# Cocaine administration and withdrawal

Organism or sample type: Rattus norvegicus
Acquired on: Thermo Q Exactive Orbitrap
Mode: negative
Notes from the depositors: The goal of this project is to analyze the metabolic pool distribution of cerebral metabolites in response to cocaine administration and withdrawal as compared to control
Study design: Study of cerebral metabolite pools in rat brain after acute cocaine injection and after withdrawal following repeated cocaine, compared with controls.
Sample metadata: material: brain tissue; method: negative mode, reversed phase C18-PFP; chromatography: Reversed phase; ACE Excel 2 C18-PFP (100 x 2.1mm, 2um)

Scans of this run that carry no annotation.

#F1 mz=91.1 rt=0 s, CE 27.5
m/z | 59.0 | 70.9 | 89.0 | 91.0
rel_int | 66 | 83 | 66 | 1000

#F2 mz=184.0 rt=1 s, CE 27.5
m/z | 69.0 | 88.9 | 93.0 | 95.0 | 96.7 | 100.9 | 109.1 | 112.9 | 119.0 | 121.9 | 125.1 | 132.9 | 137.0 | 139.1 | 140.1 | 141.0 | 150.0 | 153.1 | 154.1 | 155.1 | 156.1 | 165.0 | 165.9 | 167.0 | 168.0
rel_int | 32 | 707 | 32 | 61 | 74 | 94 | 348 | 142 | 33 | 44 | 67 | 33 | 73 | 1000 | 451 | 92 | 79 | 117 | 30 | 103 | 150 | 736 | 58 | 70 | 55

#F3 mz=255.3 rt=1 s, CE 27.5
m/z | 120.2 | 140.8 | 165.9 | 175.2 | 181.1 | 183.2 | 195.0 | 211.0 | 215.1 | 233.0 | 236.3 | 237.0 | 238.0 | 238.8 | 246.1 | 255.1
rel_int | 41 | 35 | 36 | 56 | 81 | 62 | 49 | 380 | 75 | 104 | 405 | 1000 | 240 | 49 | 39 | 673

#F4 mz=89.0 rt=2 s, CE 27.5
m/z | 88.9
rel_int | 1000

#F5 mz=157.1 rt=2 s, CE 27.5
m/z | 71.1 | 95.1 | 101.2 | 111.0 | 113.0 | 114.1 | 127.2 | 139.0 | 140.1 | 157.1
rel_int | 5 | 19 | 11 | 11 | 63 | 18 | 5 | 54 | 13 | 1000

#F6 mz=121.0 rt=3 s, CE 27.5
m/z | 76.9 | 120.9
rel_int | 65 | 1000

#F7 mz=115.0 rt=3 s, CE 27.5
m/z | 71.0 | 96.9 | 114.9
rel_int | 14 | 22 | 1000

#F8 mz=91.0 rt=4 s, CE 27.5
m/z | 59.0 | 71.0 | 89.0 | 90.9
rel_int | 58 | 48 | 44 | 1000

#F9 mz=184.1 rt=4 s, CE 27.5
m/z | 89.0 | 93.1 | 93.8 | 101.0 | 108.9 | 113.8 | 120.9 | 123.2 | 125.0 | 127.2 | 139.1 | 139.9 | 141.0 | 142.7 | 150.6 | 152.9 | 155.1 | 163.0 | 165.1 | 165.9 | 168.0
rel_int | 787 | 80 | 52 | 385 | 344 | 35 | 188 | 34 | 65 | 73 | 1000 | 265 | 108 | 111 | 73 | 324 | 236 | 118 | 672 | 145 | 195

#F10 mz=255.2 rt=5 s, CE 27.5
m/z | 183.0 | 211.0 | 236.0 | 236.9 | 237.9 | 246.1 | 247.0 | 255.3
rel_int | 66 | 205 | 116 | 1000 | 137 | 96 | 55 | 492

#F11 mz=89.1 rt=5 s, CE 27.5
m/z | 88.0 | 89.0
rel_int | 116 | 1000

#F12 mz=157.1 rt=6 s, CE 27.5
m/z | 99.1 | 100.9 | 111.0 | 112.1 | 113.0 | 114.0 | 127.9 | 129.1 | 139.0 | 157.0
rel_int | 12 | 23 | 14 | 24 | 57 | 8 | 6 | 14 | 102 | 1000

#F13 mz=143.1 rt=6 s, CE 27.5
m/z | 85.1 | 86.6 | 98.0 | 99.0 | 113.2 | 115.0 | 124.9 | 126.0 | 143.0
rel_int | 6 | 17 | 22 | 63 | 15 | 12 | 52 | 12 | 1000

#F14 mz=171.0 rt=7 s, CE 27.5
m/z | 58.9 | 67.0 | 78.9 | 85.0 | 97.1 | 99.2 | 101.1 | 109.3 | 113.0 | 115.0 | 124.9 | 125.9 | 127.0 | 139.1 | 141.0 | 143.2 | 151.9 | 153.1 | 171.1
rel_int | 35 | 25 | 15 | 16 | 14 | 26 | 15 | 19 | 28 | 32 | 29 | 57 | 402 | 27 | 12 | 97 | 52 | 302 | 1000

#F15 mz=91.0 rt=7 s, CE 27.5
m/z | 59.1 | 71.0 | 88.9 | 91.0
rel_int | 47 | 81 | 58 | 1000

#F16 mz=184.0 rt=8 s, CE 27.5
m/z | 68.9 | 71.9 | 74.2 | 89.0 | 91.8 | 93.2 | 96.3 | 100.0 | 100.8 | 109.0 | 121.2 | 124.1 | 125.1 | 125.9 | 139.1 | 140.1 | 141.2 | 150.8 | 154.2 | 154.8 | 156.2 | 165.1 | 165.9 | 168.0
rel_int | 53 | 37 | 54 | 401 | 34 | 41 | 39 | 33 | 215 | 182 | 51 | 58 | 232 | 49 | 1000 | 207 | 220 | 120 | 39 | 64 | 51 | 869 | 69 | 35

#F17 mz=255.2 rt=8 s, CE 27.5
m/z | 148.1 | 169.1 | 183.2 | 191.9 | 193.0 | 194.6 | 211.0 | 212.0 | 233.0 | 235.8 | 236.9 | 238.0 | 240.1 | 241.5 | 246.0 | 254.8
rel_int | 53 | 48 | 61 | 151 | 40 | 43 | 149 | 38 | 36 | 140 | 1000 | 137 | 116 | 66 | 141 | 400

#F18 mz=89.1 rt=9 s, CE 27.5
m/z | 71.0 | 89.0
rel_int | 8 | 1000

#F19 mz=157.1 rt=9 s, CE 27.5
m/z | 71.1 | 83.0 | 96.9 | 98.8 | 113.0 | 114.0 | 138.0 | 139.0 | 157.0
rel_int | 23 | 9 | 7 | 10 | 67 | 8 | 13 | 56 | 1000

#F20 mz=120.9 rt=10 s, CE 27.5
m/z | 77.1 | 93.0 | 120.9
rel_int | 37 | 6 | 1000

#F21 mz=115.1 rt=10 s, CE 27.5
m/z | 70.9 | 96.9 | 114.8
rel_int | 24 | 17 | 1000

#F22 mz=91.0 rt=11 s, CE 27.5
m/z | 59.0 | 71.0 | 89.0 | 90.9
rel_int | 59 | 61 | 30 | 1000

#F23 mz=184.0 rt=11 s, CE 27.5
m/z | 57.0 | 68.8 | 72.8 | 89.1 | 93.0 | 100.9 | 108.9 | 113.0 | 122.1 | 139.1 | 139.9 | 141.0 | 153.0 | 155.2 | 165.2 | 165.9
rel_int | 157 | 47 | 42 | 538 | 111 | 101 | 163 | 40 | 62 | 1000 | 280 | 41 | 60 | 54 | 348 | 181

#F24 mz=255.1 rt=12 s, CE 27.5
m/z | 99.1 | 110.7 | 148.2 | 153.3 | 179.4 | 183.1 | 196.7 | 211.2 | 227.1 | 236.0 | 236.9 | 238.0 | 245.6 | 255.2
rel_int | 39 | 34 | 123 | 69 | 34 | 111 | 33 | 40 | 37 | 186 | 1000 | 170 | 51 | 395

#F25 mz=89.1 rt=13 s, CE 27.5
m/z | 88.0 | 88.9
rel_int | 109 | 1000

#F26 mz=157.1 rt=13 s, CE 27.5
m/z | 71.0 | 95.1 | 99.0 | 101.0 | 111.0 | 112.7 | 114.1 | 138.3 | 139.2 | 157.0
rel_int | 12 | 18 | 12 | 16 | 8 | 70 | 12 | 16 | 96 | 1000

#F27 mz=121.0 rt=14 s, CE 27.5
m/z | 76.9 | 92.9 | 120.9
rel_int | 37 | 6 | 1000

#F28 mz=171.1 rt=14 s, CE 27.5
m/z | 59.1 | 85.1 | 108.9 | 112.8 | 124.8 | 125.9 | 127.1 | 141.1 | 153.1 | 154.2 | 171.0
rel_int | 14 | 37 | 45 | 27 | 68 | 109 | 399 | 37 | 171 | 29 | 1000

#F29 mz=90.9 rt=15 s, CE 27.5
m/z | 59.1 | 70.9 | 88.9 | 91.0
rel_int | 38 | 61 | 35 | 1000

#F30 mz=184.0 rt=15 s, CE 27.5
m/z | 69.0 | 88.9 | 92.0 | 93.0 | 101.1 | 108.9 | 113.1 | 121.0 | 124.9 | 137.0 | 139.0 | 140.1 | 142.1 | 155.0 | 157.0 | 165.0 | 166.1 | 173.9 | 184.0
rel_int | 128 | 513 | 33 | 91 | 160 | 97 | 111 | 36 | 65 | 64 | 1000 | 153 | 32 | 118 | 35 | 560 | 65 | 32 | 32
